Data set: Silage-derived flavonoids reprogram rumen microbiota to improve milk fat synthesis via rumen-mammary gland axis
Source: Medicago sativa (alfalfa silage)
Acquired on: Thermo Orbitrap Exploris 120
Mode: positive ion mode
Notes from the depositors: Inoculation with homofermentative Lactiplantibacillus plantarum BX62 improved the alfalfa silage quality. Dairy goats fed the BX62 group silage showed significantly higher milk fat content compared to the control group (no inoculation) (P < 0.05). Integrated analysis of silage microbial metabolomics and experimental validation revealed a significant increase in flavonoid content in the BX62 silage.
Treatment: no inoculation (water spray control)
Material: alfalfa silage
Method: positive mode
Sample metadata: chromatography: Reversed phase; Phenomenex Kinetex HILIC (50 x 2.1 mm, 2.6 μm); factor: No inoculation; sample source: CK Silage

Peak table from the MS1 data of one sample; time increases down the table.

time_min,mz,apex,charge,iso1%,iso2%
0.62,281.1135,2.3e6,-,-,-
0.62,346.1969,2.2e6,-,-,-
0.62,202.1439,2.2e6,-,-,-
0.62,322.1499,2.2e6,-,-,-
0.62,413.1556,2.1e6,-,-,-
0.62,308.1005,2.0e6,-,-,-
0.62,332.2174,2.0e6,-,-,-
0.62,348.1905,1.9e6,-,-,-
0.62,358.1971,1.9e6,-,-,-
0.62,568.2695,1.9e6,-,-,-
0.62,230.1515,1.9e6,-,-,-
0.62,216.0862,1.8e6,-,-,-
0.62,325.0795,1.8e6,-,-,-
0.62,418.1645,1.7e6,-,-,-
0.62,276.0660,1.7e6,-,-,-
0.62,327.1658,1.6e6,-,-,-
0.62,192.0879,1.6e6,-,-,-
0.62,381.2134,1.6e6,-,-,-
0.62,121.0780,1.6e6,-,-,-
0.62,202.1072,1.6e6,-,-,-
0.62,259.1286,1.4e6,-,-,-
0.62,287.1236,1.4e6,-,-,-
0.62,118.0650,1.4e6,-,-,-
0.62,352.1268,1.3e6,-,-,-
0.62,195.1222,1.3e6,-,-,-
0.62,324.1552,1.3e6,-,-,-
0.62,459.6372,1.2e6,-,-,-
0.62,550.1632,9.9e6,1,40,15
0.62,441.2342,7.8e6,-,-,-
0.62,167.0840,6.8e6,-,-,-
0.62,429.2706,6.6e6,-,-,-
0.62,342.1403,6.4e6,-,-,-
0.62,107.0489,6.3e6,-,-,-
0.62,328.1389,6.1e6,1,17,-
0.62,317.1342,6.0e6,-,-,-
0.62,146.1174,6.0e6,-,-,-
0.62,583.2442,5.8e6,1,29,-
0.62,286.1761,5.7e6,-,-,-
0.62,238.1108,5.3e6,-,-,-
0.62,360.2014,5.2e6,-,-,-
0.62,443.2864,5.1e6,1,25,-
0.62,307.1684,4.9e6,-,-,-
0.62,95.0489,4.7e6,-,-,-
0.62,167.0823,4.5e6,-,-,-
0.62,685.2811,4.1e6,1,40,-
0.62,249.0850,3.8e6,-,-,-
0.62,699.2697,3.8e6,-,-,-
0.62,385.0842,3.7e6,-,-,-
0.62,272.1603,3.2e6,-,-,-
0.62,567.2665,3.1e6,-,-,-
0.62,91.0541,2.8e6,-,-,-
0.62,300.1916,2.7e6,-,-,-
0.62,240.1089,2.6e6,-,-,-
0.62,260.1604,2.5e6,-,-,-
0.62,275.0429,2.4e6,-,-,-
0.62,683.2930,2.4e6,1,57,-
0.62,185.0596,2.4e6,-,-,-
0.62,455.2503,2.3e6,-,-,-
0.62,290.1705,2.2e6,-,-,-
0.62,234.0985,2.2e6,-,-,-
0.62,441.1865,2.2e6,-,-,-
0.62,244.0399,2.1e6,-,-,-
0.62,292.1282,1.9e6,-,-,-
0.62,210.0985,1.8e6,-,-,-
0.62,599.2165,1.8e6,-,-,-
0.62,228.0668,1.7e6,-,-,-
0.62,459.0901,1.7e6,-,-,-
0.62,336.1546,1.7e6,-,-,-
0.62,209.0920,1.6e6,-,-,-
0.62,303.1658,1.6e6,-,-,-
0.62,269.1256,1.5e6,-,-,-
0.62,423.1436,1.5e6,-,-,-
0.62,289.0919,1.5e6,-,-,-
0.62,347.1808,1.5e6,-,-,-
0.62,123.0936,1.5e6,-,-,-
0.62,597.2592,1.4e6,-,-,-
0.62,225.0982,1.4e6,-,-,-
0.62,380.1579,1.4e6,-,-,-
0.62,380.0967,1.3e6,-,-,-
0.62,421.1339,1.3e6,-,-,-
0.62,276.0498,1.3e6,-,-,-
0.62,457.3018,1.3e6,-,-,-
0.62,260.1495,1.3e6,-,-,-
0.62,294.1442,1.2e6,-,-,-
0.63,323.1604,4.0e6,-,-,-
0.63,79.0540,3.4e6,-,-,-
0.63,254.1388,3.0e6,-,-,-
0.63,316.2115,3.0e6,-,-,-
0.63,330.2023,2.7e6,-,-,-
0.63,489.2343,2.6e6,-,-,-
0.63,77.0386,2.4e6,-,-,-
0.63,314.2075,2.3e6,-,-,-
0.63,210.1124,2.2e6,-,-,-
0.63,280.1289,2.1e6,-,-,-
0.63,233.0785,1.9e6,-,-,-
0.63,287.1750,1.9e6,-,-,-
0.63,253.1184,1.9e6,-,-,-
0.63,316.1866,1.6e6,-,-,-
0.63,364.1853,1.5e6,-,-,-
0.63,195.1126,1.4e6,-,-,-
0.63,259.0687,1.4e6,-,-,-
0.63,318.1181,1.4e6,-,-,-
0.63,398.1413,1.3e6,-,-,-
0.63,219.0761,2.8e6,-,-,-
0.63,178.1222,2.6e6,-,-,-
0.63,282.1336,2.6e6,-,-,-
0.63,243.1337,2.5e6,-,-,-
0.63,246.0558,2.0e6,-,-,-
0.63,318.1659,1.9e6,-,-,-
0.63,210.0502,1.8e6,-,-,-
0.63,180.0629,1.6e6,-,-,-
0.63,217.1042,1.5e6,-,-,-
0.63,357.2498,1.4e6,-,-,-
0.64,194.1036,4.9e6,-,-,-
0.64,180.0878,4.4e6,-,-,-
0.64,306.1449,3.2e6,-,-,-
0.64,230.0818,3.0e6,-,-,-
0.64,191.0734,2.0e6,-,-,-
0.64,268.1404,1.5e6,-,-,-
0.65,298.1284,8.7e6,1,16,-
0.65,394.1973,3.1e6,-,-,-
0.65,200.0915,2.5e6,-,-,-
0.65,376.1864,2.4e6,-,-,-
0.65,201.0731,1.2e6,-,-,-
0.65,100.0756,8.8e6,-,-,-
0.65,267.1338,3.7e6,-,-,-
0.65,302.2072,2.4e6,-,-,-
0.65,198.0079,1.3e6,-,-,-
0.66,229.1184,6.0e6,1,8,-
0.66,342.1184,3.9e6,-,-,-
0.66,251.1010,2.4e6,-,-,-
0.66,216.1231,2.4e6,-,-,-
0.66,175.0862,1.7e6,-,-,-
0.66,224.1138,1.4e6,-,-,-
0.67,203.1129,2.2e6,-,-,-
0.67,187.0366,1.3e6,-,-,-
0.67,161.0658,1.3e6,-,-,-
0.68,134.0447,5.5e6,-,-,-
0.68,184.0818,5.4e6,1,11,13
0.68,159.0327,4.1e6,-,-,-
0.68,189.0070,2.4e6,-,-,-
0.68,143.0553,1.3e6,-,-,-
0.68,97.9912,3.8e6,-,-,-
0.68,247.1113,2.8e6,1,16,-
0.68,344.2071,2.5e6,-,-,-
0.68,332.1816,1.6e6,-,-,-
0.68,130.6021,1.6e6,-,-,-
0.68,198.0762,1.4e6,-,-,-
0.69,102.0912,9.5e6,-,-,-
0.69,85.0759,2.4e6,-,-,-
0.69,457.1722,2.3e6,1,25,-
0.69,388.1955,1.8e6,-,-,-
0.69,87.0916,1.3e6,-,-,-
0.70,304.1504,4.3e6,1,12,-
0.70,223.1175,2.8e6,-,-,-
0.70,179.1284,1.2e6,-,-,-
0.70,277.1048,5.7e6,1,8,-
0.70,200.0592,1.9e6,-,-,-
0.70,158.9964,1.6e6,-,-,-
0.71,89.1072,5.3e6,-,-,-
0.71,90.5068,1.5e6,-,-,-
0.72,242.0999,5.2e6,-,-,-
0.72,150.0494,1.4e6,-,-,-
0.72,293.1134,1.5e6,-,-,-
0.72,438.1906,1.4e6,-,-,-
0.73,222.1125,4.0e6,-,-,-
0.74,281.0993,2.3e6,-,-,-
0.74,263.1390,8.6e6,-,-,-
0.75,281.1133,2.5e6,1,21,-
0.75,115.5203,2.5e6,-,-,-
0.75,127.0284,1.4e6,-,-,-
0.76,171.0627,4.2e6,-,-,-
0.76,131.0702,3.2e6,-,-,-
0.76,106.5150,2.0e6,-,-,-
0.76,123.5942,1.3e6,-,-,-
0.77,227.9954,2.7e6,-,-,-
0.77,212.0231,1.5e6,-,-,-
0.77,356.1340,1.3e6,-,-,-
0.77,115.0389,5.6e6,-,-,-
0.77,265.1546,5.3e6,1,15,-
0.77,155.0314,3.4e6,-,-,-
0.77,192.0691,3.3e6,-,-,-
0.77,214.0507,2.2e6,-,-,-
0.77,190.1073,1.5e6,-,-,-
0.79,182.0784,4.1e6,-,-,-
0.79,217.0384,1.7e6,-,-,-
0.79,142.0862,1.6e6,-,-,-
0.79,160.0967,5.6e6,1,8,-
0.79,114.0912,2.0e6,-,-,-
0.80,254.1023,1.2e6,-,-,-
0.81,101.0596,4.1e6,-,-,-
0.81,250.0744,1.3e6,-,-,-
0.81,307.0925,2.4e6,-,-,-
0.81,405.1864,1.6e6,-,-,-
0.83,456.2130,1.6e6,1,27,-
0.84,240.0841,9.8e6,1,8,-
0.84,245.1858,7.6e6,-,-,-
0.84,200.0917,2.7e6,-,-,-
0.84,256.0581,1.8e6,-,-,-
0.84,149.0414,1.3e6,-,-,-
0.85,261.1308,8.1e6,-,-,-
0.86,80.0494,7.0e6,-,-,-
0.86,239.1487,3.6e6,1,13,-
0.86,81.0697,2.6e6,-,-,-
0.86,70.0651,1.6e6,-,-,-
0.86,376.1865,8.3e6,1,23,-
0.86,422.1920,4.2e6,1,22,-
0.87,139.0728,3.1e6,-,-,-
0.87,427.2073,1.5e6,-,-,-
0.90,188.0846,3.0e6,-,-,-
0.90,205.1133,1.7e6,-,-,-
0.91,231.1602,1.6e6,-,-,-
0.92,251.1365,8.6e6,-,-,-
0.92,243.0528,5.9e6,-,-,-
0.92,112.0868,4.4e6,-,-,-
0.92,188.0555,2.7e6,-,-,-
0.92,229.1695,1.3e6,-,-,-
0.92,76.0393,1.5e6,-,-,-
0.93,102.0912,9.9e6,-,-,-
0.93,70.0650,1.3e6,-,-,-
0.96,103.1228,1.0e7,-,-,-
0.96,205.1095,4.2e6,-,-,-
0.97,188.0557,3.1e6,-,-,-
0.97,221.0917,2.4e6,-,-,-
0.97,252.1462,2.1e6,-,-,-
0.98,102.0911,5.8e6,-,-,-
0.98,159.0915,3.0e6,-,-,-
0.98,132.0805,1.8e6,-,-,-
0.98,188.0909,1.3e6,-,-,-
0.99,228.0823,4.9e6,-,-,-
0.99,463.1061,1.8e6,-,-,-
0.99,118.0649,1.7e6,-,-,-
1.00,319.0373,4.4e6,1,16,-
1.00,447.1336,1.3e6,1,26,-
1.01,144.0806,4.9e6,-,-,-
1.01,206.0945,4.1e6,-,-,-
1.01,189.0685,3.7e6,-,-,-
1.01,303.0650,2.9e6,-,-,-
1.01,431.1692,1.8e6,-,-,-
1.02,143.0726,2.3e6,1,14,-
1.02,667.1962,1.5e6,1,39,-
1.02,205.0767,1.3e6,-,-,-
1.02,130.0648,3.0e6,-,-,-
1.03,295.1286,7.2e6,1,17,-
1.03,533.1764,5.8e6,1,31,6
1.03,351.0684,3.5e6,1,18,-
1.03,249.0608,2.0e6,-,-,-
1.04,72.0808,1.0e7,-,-,-
1.05,311.0758,1.6e6,1,19,-
1.07,295.1652,2.3e6,1,21,-
1.08,262.1185,2.6e6,-,-,-
1.10,81.5204,8.9e6,-,-,-
1.10,103.1228,8.3e6,-,-,-
1.10,104.1069,4.5e6,-,-,-
1.10,216.0317,2.7e6,-,-,-
1.10,200.9966,1.4e6,-,-,-
1.11,157.9746,2.2e6,-,-,-
1.13,109.0283,3.3e6,-,-,-
1.14,249.9796,1.2e6,-,-,-
1.17,81.0169,1.2e6,-,-,-
1.18,102.0912,8.5e6,-,-,-
1.18,205.0922,1.4e6,-,-,-
1.19,218.1022,4.1e6,1,10,-
1.21,116.0705,9.3e6,-,-,-
1.21,158.9724,1.3e6,-,-,-
1.24,116.0705,9.1e6,-,-,-
1.27,235.0393,2.9e6,-,-,-
1.31,115.0753,1.5e6,-,-,-
1.33,81.5205,7.2e6,-,-,-
1.34,102.0912,6.4e6,-,-,-
1.35,175.0051,3.6e6,1,5,-
1.36,102.0912,7.1e6,-,-,-
1.36,212.0893,3.1e6,1,9,-
1.37,190.1074,3.7e6,1,9,-
1.37,305.1572,1.4e6,1,14,-
1.42,102.0913,8.0e6,-,-,-
1.51,102.0913,7.3e6,-,-,-
1.51,233.0472,3.0e6,-,-,-
1.51,217.0747,1.5e6,-,-,-
1.57,116.0706,5.8e6,-,-,-
1.57,101.0031,1.8e6,-,-,-
1.61,83.0855,5.0e6,-,-,-
1.62,102.0913,6.9e6,-,-,-
1.67,265.1547,5.6e6,-,-,-
1.73,86.0963,9.3e6,-,-,-
1.73,72.0808,3.2e6,-,-,-
1.78,102.0912,7.0e6,-,-,-
1.81,72.0808,2.8e6,-,-,-
1.84,102.0913,7.0e6,-,-,-
1.90,86.0964,8.5e6,-,-,-
1.90,70.0126,7.5e6,-,-,-
1.90,102.0913,7.2e6,-,-,-
1.90,132.9582,2.9e6,-,-,-
1.90,141.0885,3.4e6,-,-,-
1.92,192.9923,2.3e6,-,-,-
1.93,86.0964,9.4e6,-,-,-
1.93,102.0913,7.6e6,-,-,-
2.01,145.0495,1.5e6,-,-,-
2.07,86.0963,8.6e6,-,-,-
2.07,102.0912,7.7e6,-,-,-
2.13,70.0126,7.7e6,-,-,-
2.13,199.0011,3.3e6,-,-,-
2.13,153.9789,2.0e6,-,-,-
2.13,121.0075,1.5e6,-,-,-
2.15,81.5205,7.9e6,-,-,-
2.15,86.0963,7.8e6,-,-,-
2.15,102.0912,7.8e6,-,-,-
2.17,81.5205,9.5e6,-,-,-
2.17,145.0075,1.8e6,-,-,-
2.20,80.0494,6.6e6,-,-,-
2.20,173.9847,2.4e6,-,-,-
2.21,186.0341,9.4e6,-,-,-
2.21,333.0170,2.0e6,-,-,-
2.21,382.1079,1.3e6,1,18,-
2.21,205.0652,8.7e6,-,-,-
2.21,181.0286,1.6e6,-,-,-
2.22,144.0236,1.6e6,-,-,-
2.24,197.0008,8.2e6,-,-,-
2.26,205.0893,7.5e6,1,10,4
2.27,244.0978,7.8e6,1,8,5
2.28,122.0964,1.5e6,-,-,-
2.30,100.0756,2.5e6,-,-,-
2.31,321.1312,9.4e6,1,13,6
2.31,174.1488,2.0e6,1,11,-
2.31,318.2024,1.3e6,-,-,-
2.33,101.0232,6.6e6,-,-,-
2.34,697.2724,3.8e6,1,36,-
2.34,288.1920,1.8e6,-,-,-
2.35,247.1078,8.5e6,1,16,-
2.35,327.2112,3.6e6,1,8,-
2.35,328.2234,2.0e6,-,-,-
2.35,317.1818,1.4e6,-,-,-
2.35,249.0550,1.5e6,-,-,-
2.36,291.1020,2.1e6,1,13,-
2.36,236.0954,1.9e6,1,14,19
2.36,261.0058,1.7e6,-,-,-
2.37,101.0232,1.1e7,1,4,-
2.37,169.0470,1.0e7,1,7,-
2.37,129.0546,8.4e6,1,7,-
2.37,242.0111,6.9e6,1,8,6
2.37,191.0290,2.2e6,-,-,-
2.37,147.0652,2.2e6,-,-,-
2.37,134.0362,1.9e6,-,-,-
2.37,347.0425,1.8e6,-,-,-
2.37,122.5282,1.7e6,-,-,-
2.37,240.1959,1.6e6,-,-,-
2.37,113.5229,1.5e6,-,-,-
2.37,331.0702,1.3e6,-,-,-
2.37,226.0387,1.3e6,-,-,-
2.38,427.1717,1.9e6,1,21,-
2.39,408.1802,4.4e6,1,16,-
2.39,210.1125,1.3e6,-,-,-
2.39,415.1480,7.8e6,1,20,6
2.39,431.1429,4.8e6,1,21,-
2.39,320.1243,3.3e6,-,-,-
2.39,431.1222,1.7e6,1,22,-
2.39,220.1193,1.3e6,-,-,-
2.39,288.0877,1.3e6,1,29,-
2.40,409.1611,7.6e6,1,19,-
2.40,243.1703,4.1e6,1,13,-
2.41,223.0965,6.0e6,1,13,-
2.41,121.0647,3.1e6,-,-,-
2.41,261.1232,2.2e6,1,18,-
2.41,197.1284,6.8e6,1,11,-
2.41,463.1579,2.5e6,1,23,-
2.41,344.1824,1.4e6,-,-,-
2.41,399.1770,1.3e6,-,-,-
2.42,293.1530,1.0e7,1,20,5
2.42,456.2133,1.5e6,1,29,-
2.43,395.1452,9.7e6,1,20,-
2.43,353.1345,5.0e6,1,16,-
2.43,697.2722,3.8e6,1,42,10
2.43,376.1867,2.3e6,1,15,-
2.43,307.0925,2.2e6,1,16,-
2.43,276.1440,1.7e6,-,-,-
2.43,115.0753,1.3e6,-,-,-
2.43,82.5370,1.3e6,-,-,-
2.44,234.0622,4.7e6,1,10,-
2.44,266.1244,2.1e6,-,-,-
2.44,90.5068,1.9e6,-,-,-
2.44,137.0597,1.7e6,-,-,-
2.44,300.0901,1.5e6,-,-,-
2.45,81.5205,1.0e7,-,-,-
2.45,279.1704,9.8e6,1,15,-
2.45,144.0807,4.0e6,1,10,-
2.45,233.9848,2.1e6,-,-,-
2.45,391.2443,1.9e6,1,19,-
2.45,72.0808,1.8e6,-,-,-
2.45,274.1188,1.5e6,-,-,-
2.45,240.0843,1.5e6,-,-,-
2.45,222.1350,3.1e6,-,-,-
2.45,349.9959,1.7e6,-,-,-
2.45,169.0759,1.2e6,-,-,-
2.46,339.0293,3.6e6,1,20,-
2.46,73.5318,2.2e6,-,-,-
2.47,277.0319,6.1e6,1,14,-
2.47,194.1903,5.0e6,-,-,-
2.47,376.1985,4.0e6,1,17,-
2.47,409.1993,5.2e6,2,41,-
2.47,713.2674,3.3e6,1,40,-
